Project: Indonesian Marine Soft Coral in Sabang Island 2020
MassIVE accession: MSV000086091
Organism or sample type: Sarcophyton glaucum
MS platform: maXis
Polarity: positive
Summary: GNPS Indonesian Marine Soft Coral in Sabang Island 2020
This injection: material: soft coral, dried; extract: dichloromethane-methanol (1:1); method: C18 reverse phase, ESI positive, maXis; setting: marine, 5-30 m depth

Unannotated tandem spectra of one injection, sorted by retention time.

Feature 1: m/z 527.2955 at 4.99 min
|peak_mz|Relative|
|---:|---:|
|467.2729|26|
|468.2771|8|
|469.2761|1|
|527.2951|100|

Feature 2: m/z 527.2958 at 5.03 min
|peak_mz|Relative|
|---:|---:|
|467.2728|29|
|468.2767|8|
|469.2806|2|
|525.2802|1|
|527.2955|100|

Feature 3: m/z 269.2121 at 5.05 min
|peak_mz|Relative|
|---:|---:|
|105.0393|31|
|107.0548|16|
|119.0572|36|
|121.0731|16|
|131.0579|27|
|133.0739|32|
|143.0597|51|
|145.0750|43|
|147.0912|45|
|156.0681|17|
|157.0768|86|
|158.0834|16|
|159.0926|56|
|161.1090|18|
|169.0789|18|
|171.0943|70|
|173.1100|43|
|183.0945|16|
|185.1114|56|
|187.1272|28|
|197.1134|19|
|199.1283|62|
|211.1296|26|
|213.1450|74|
|226.1542|17|
|227.1619|35|
|239.1632|18|
|269.2114|100|

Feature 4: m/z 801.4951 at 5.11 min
|peak_mz|Relative|
|---:|---:|
|327.2186|1|
|339.1853|1|
|454.2880|1|
|467.2673|1|
|483.2668|2|
|485.2834|19|
|486.2878|5|
|487.2895|1|
|677.3853|1|
|757.5083|1|
|783.4856|2|
|799.4781|7|
|801.4946|100|

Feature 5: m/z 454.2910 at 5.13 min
|peak_mz|Relative|
|---:|---:|
|152.0443|4|
|178.1104|8|
|319.2508|7|
|374.2941|6|
|390.2902|100|
|391.2935|25|
|439.2654|5|
|454.2907|63|

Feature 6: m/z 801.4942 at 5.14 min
|peak_mz|Relative|
|---:|---:|
|339.1842|1|
|485.2845|18|
|486.2867|6|
|487.2890|1|
|757.5016|1|
|799.4780|3|
|801.4947|100|

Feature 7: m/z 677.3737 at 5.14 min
|peak_mz|Relative|
|---:|---:|
|115.0580|3|
|133.0785|2|
|301.1662|2|
|327.2209|9|
|339.1706|3|
|341.1958|5|
|342.2015|2|
|343.2175|5|
|347.1621|3|
|355.1780|4|
|356.1891|4|
|357.1579|3|
|357.1942|8|
|358.1977|5|
|359.2137|4|
|360.2089|3|
|361.1924|2|
|361.2269|4|
|363.2006|3|
|370.2019|2|
|371.1787|2|
|373.1910|4|
|423.2422|2|
|515.3156|9|
|516.3275|3|
|674.4127|11|
|675.4243|9|
|677.3749|100|

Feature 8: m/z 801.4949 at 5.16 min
|peak_mz|Relative|
|---:|---:|
|339.1820|2|
|485.2845|20|
|486.2880|6|
|487.2892|1|
|799.4763|2|
|801.4946|100|

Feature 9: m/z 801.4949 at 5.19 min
|peak_mz|Relative|
|---:|---:|
|467.2733|3|
|468.2820|2|
|485.2849|40|
|486.2872|12|
|487.2898|3|
|783.4823|3|
|799.4809|6|
|801.4951|100|

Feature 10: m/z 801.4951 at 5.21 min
|peak_mz|Relative|
|---:|---:|
|339.1833|2|
|467.2720|4|
|468.2798|4|
|485.2838|46|
|486.2865|14|
|487.2895|3|
|783.4824|4|
|784.4867|2|
|799.4766|5|
|801.4946|100|

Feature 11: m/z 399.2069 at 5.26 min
|peak_mz|Relative|
|---:|---:|
|91.0207|1|
|105.0389|1|
|107.0541|1|
|117.0421|1|
|119.0559|2|
|131.0565|1|
|133.0742|2|
|135.0543|2|
|143.0598|1|
|145.0757|2|
|147.0542|1|
|157.0748|1|
|163.0509|1|
|169.0793|1|
|175.0497|1|
|177.0676|1|
|217.0664|1|
|227.1209|1|
|337.1680|17|
|338.1716|3|
|339.1813|2|
|340.1871|1|
|341.1959|1|
|397.1886|4|
|399.2069|100|

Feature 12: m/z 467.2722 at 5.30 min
|peak_mz|Relative|
|---:|---:|
|126.0379|1|
|135.0526|1|
|137.0350|1|
|171.0200|1|
|194.1059|6|
|195.1133|1|
|203.1201|1|
|262.1746|3|
|263.1806|1|
|319.2126|13|
|320.2144|4|
|339.1793|1|
|399.1997|1|
|409.1976|1|
|450.2630|1|
|465.2629|1|
|467.2727|100|
